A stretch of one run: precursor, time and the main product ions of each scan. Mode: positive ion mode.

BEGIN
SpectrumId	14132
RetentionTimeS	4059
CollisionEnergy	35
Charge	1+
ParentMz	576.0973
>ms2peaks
{316.903, 26}
{324.014, 23}
{327.158, 9}
{387.970, 13}
{409.263, 9}
{413.399, 19}
{421.388, 26}
{428.222, 5}
{444.048, 10}
{444.977, 14}
{456.263, 19}
{484.543, 11}
{486.069, 100}
{498.653, 5}
{504.328, 11}
{515.219, 5}
{532.567, 8}
{549.099, 24}
{557.292, 91}
{558.250, 66}
{567.986, 24}
END

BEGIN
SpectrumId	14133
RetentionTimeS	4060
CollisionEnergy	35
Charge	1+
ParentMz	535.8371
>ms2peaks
{218.244, 11}
{297.320, 32}
{305.331, 18}
{334.065, 18}
{350.250, 11}
{354.079, 19}
{356.679, 25}
{364.284, 48}
{370.812, 14}
{373.151, 44}
{427.066, 14}
{444.347, 7}
{445.392, 11}
{457.146, 15}
{458.396, 9}
{463.073, 32}
{473.145, 45}
{475.487, 12}
{498.822, 16}
{500.209, 38}
{507.339, 14}
{517.358, 100}
{518.379, 20}
{526.816, 33}
END

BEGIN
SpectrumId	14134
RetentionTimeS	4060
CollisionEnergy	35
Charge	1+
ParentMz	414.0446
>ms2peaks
{213.958, 8}
{214.800, 8}
{227.016, 13}
{241.062, 16}
{242.206, 7}
{254.981, 8}
{261.276, 18}
{265.080, 14}
{266.864, 9}
{269.250, 12}
{283.114, 8}
{293.358, 7}
{302.102, 17}
{308.866, 12}
{311.325, 8}
{315.319, 13}
{324.080, 37}
{325.020, 93}
{326.971, 19}
{341.092, 7}
{342.359, 7}
{369.300, 21}
{376.940, 17}
{378.262, 13}
{379.128, 17}
{396.393, 100}
{397.241, 75}
{398.359, 12}
END

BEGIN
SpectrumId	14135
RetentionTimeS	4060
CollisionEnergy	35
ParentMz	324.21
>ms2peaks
{268.157, 100}
END

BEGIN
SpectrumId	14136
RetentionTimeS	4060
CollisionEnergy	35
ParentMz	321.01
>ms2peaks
{106.852, 12}
{153.147, 17}
{190.783, 100}
{220.921, 100}
{235.110, 34}
{246.939, 41}
{251.281, 43}
{285.336, 35}
{290.938, 21}
{303.059, 37}
{311.972, 21}
END

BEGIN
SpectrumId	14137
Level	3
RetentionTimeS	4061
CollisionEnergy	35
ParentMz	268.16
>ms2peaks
{212.117, 100}
{252.225, 12}
END

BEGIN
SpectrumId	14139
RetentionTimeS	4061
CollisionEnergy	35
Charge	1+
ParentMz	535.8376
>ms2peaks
{345.278, 23}
{355.846, 17}
{358.394, 13}
{371.314, 11}
{373.265, 10}
{378.018, 17}
{397.240, 22}
{416.397, 24}
{422.189, 12}
{423.849, 9}
{447.129, 12}
{448.293, 21}
{457.252, 9}
{460.079, 9}
{471.834, 36}
{481.563, 10}
{488.988, 13}
{494.138, 30}
{499.558, 44}
{500.240, 14}
{517.151, 51}
{517.858, 30}
{521.125, 9}
{526.948, 100}
END

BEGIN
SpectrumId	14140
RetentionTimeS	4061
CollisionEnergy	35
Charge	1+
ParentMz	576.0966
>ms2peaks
{200.781, 18}
{229.055, 4}
{233.273, 25}
{267.301, 7}
{283.290, 13}
{323.727, 6}
{367.448, 12}
{410.142, 5}
{413.682, 23}
{460.437, 19}
{466.729, 24}
{486.122, 100}
{504.867, 13}
{530.526, 30}
{557.495, 57}
{558.442, 33}
{562.302, 24}
END

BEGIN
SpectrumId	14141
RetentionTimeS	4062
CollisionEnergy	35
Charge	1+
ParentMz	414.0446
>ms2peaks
{119.058, 4}
{176.138, 5}
{212.028, 5}
{273.262, 7}
{283.068, 5}
{297.974, 6}
{309.342, 6}
{313.071, 4}
{320.375, 4}
{323.993, 36}
{325.036, 100}
{326.024, 15}
{355.736, 5}
{365.245, 6}
{378.340, 10}
{385.725, 7}
{396.270, 40}
{397.231, 33}
END

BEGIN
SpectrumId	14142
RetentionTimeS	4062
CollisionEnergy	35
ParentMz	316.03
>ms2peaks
{123.092, 13}
{147.193, 11}
{164.919, 12}
{166.872, 9}
{205.172, 16}
{206.134, 8}
{218.117, 41}
{219.164, 6}
{238.807, 11}
{255.220, 21}
{257.243, 14}
{266.906, 79}
{269.802, 20}
{274.951, 100}
{280.266, 21}
{285.249, 8}
{288.337, 15}
{294.810, 81}
{297.362, 22}
{299.301, 12}
{301.898, 50}
{307.025, 40}
{314.359, 17}
END

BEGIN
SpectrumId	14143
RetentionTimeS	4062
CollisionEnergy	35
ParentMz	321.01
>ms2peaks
{182.962, 60}
{189.005, 34}
{191.118, 52}
{197.147, 34}
{257.171, 23}
{263.135, 19}
{276.897, 14}
{284.840, 16}
{285.894, 26}
{303.180, 100}
END

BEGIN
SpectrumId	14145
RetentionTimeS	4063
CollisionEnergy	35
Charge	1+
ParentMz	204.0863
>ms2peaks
{113.984, 79}
{125.967, 20}
{138.006, 29}
{143.891, 16}
{150.112, 9}
{156.082, 19}
{168.038, 100}
{186.055, 42}
END

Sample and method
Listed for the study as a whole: food metagenome, blank sample
MS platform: LTQ-FT (Thermo Fisher Scientific)
Run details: food: Honey; organism: food metagenome
Study: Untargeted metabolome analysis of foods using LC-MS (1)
